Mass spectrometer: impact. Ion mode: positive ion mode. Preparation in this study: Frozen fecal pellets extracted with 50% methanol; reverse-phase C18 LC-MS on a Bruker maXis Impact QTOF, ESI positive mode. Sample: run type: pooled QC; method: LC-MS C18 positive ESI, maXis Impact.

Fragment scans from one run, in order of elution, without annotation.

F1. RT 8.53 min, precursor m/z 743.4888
s 50-100% at m/z 743.487.
w 0-10% at m/z 87.049, 99.085, 103.044, 117.095, 157.109, 175.138, 186.130, 233.179, 331.213, 389.258, 419.229, 447.297, 477.268, 505.334, 535.310, 593.351, 709.440.

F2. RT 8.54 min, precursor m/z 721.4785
s 50-100% at m/z 721.474.
w 0-10% at m/z 103.041, 117.096, 157.108, 157.125, 175.137, 186.128, 233.181, 375.198, 389.254, 433.243, 447.296, 491.277, 549.325, 563.386, 607.366, 666.410, 718.465.

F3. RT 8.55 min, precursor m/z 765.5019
s 50-100% at m/z 765.500.
w 0-10% at m/z 99.086, 117.096, 157.126, 175.136, 186.127, 233.178, 389.253, 447.296, 463.251, 467.308, 505.344, 521.294, 579.336, 637.373, 696.425, 753.469, 754.465.

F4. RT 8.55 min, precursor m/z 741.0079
s 50-100% at m/z 117.095, 175.137, 737.497.
m 10-50% at m/z 99.085, 103.043, 157.108, 157.127, 186.127, 233.177, 389.251, 419.231, 447.291, 505.344, 535.315, 563.373, 593.365, 709.438, 737.993.

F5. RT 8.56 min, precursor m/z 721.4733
s 50-100% at m/z 721.474.
w 0-10% at m/z 99.085, 103.044, 117.095, 157.109, 157.125, 175.139, 215.150, 313.201, 375.200, 389.252, 447.293, 448.307, 491.285, 505.335, 549.326, 607.358, 665.409.

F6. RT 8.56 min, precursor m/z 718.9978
s 50-100% at m/z 117.096, 233.178.
m 10-50% at m/z 81.036, 103.042, 108.091, 157.111, 157.126, 175.137, 186.127, 375.196, 389.255, 433.242, 447.297, 491.287, 607.368, 665.406, 715.482, 715.975.

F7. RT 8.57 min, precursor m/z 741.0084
s 50-100% at m/z 117.095, 737.505.
m 10-50% at m/z 99.085, 115.081, 157.127, 175.135, 186.128, 233.180, 331.216, 361.182, 389.253, 438.297, 447.294, 563.382, 593.350, 709.433, 736.995, 738.000.

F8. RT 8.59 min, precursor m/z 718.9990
s 50-100% at m/z 103.044, 117.096, 175.137.
m 10-50% at m/z 99.087, 108.090, 115.077, 157.109, 157.127, 186.126, 233.181, 313.202, 375.204, 389.256, 447.293, 491.287, 505.331, 607.369, 715.464.

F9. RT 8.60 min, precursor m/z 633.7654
s 50-100% at m/z 117.095, 175.138, 233.180, 389.253, 447.297, 505.339, 621.420.
m 10-50% at m/z 115.079, 133.091, 157.104, 313.203, 331.215, 506.340, 563.375, 564.375, 583.333, 630.732, 631.410.

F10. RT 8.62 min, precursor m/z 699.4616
s 50-100% at m/z 699.462.
w 0-10% at m/z 87.049, 99.085, 117.060, 117.095, 133.090, 157.104, 175.138, 233.179, 389.215, 447.263, 505.306, 563.349, 639.757, 670.454, 679.422, 696.454, 697.081.

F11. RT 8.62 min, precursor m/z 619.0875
s 50-100% at m/z 117.095, 175.136, 233.176, 331.213, 389.258, 447.296, 505.339, 616.060.
m 10-50% at m/z 99.085, 115.078, 133.090, 144.081, 157.127, 313.201, 371.245, 426.256, 563.381, 598.357.

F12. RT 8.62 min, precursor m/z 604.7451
s 50-100% at m/z 117.095, 389.258, 447.296.
m 10-50% at m/z 99.087, 115.078, 133.089, 157.128, 175.138, 233.182, 331.204, 433.270, 437.237, 491.305, 495.279, 505.342, 520.330, 553.314, 563.380.
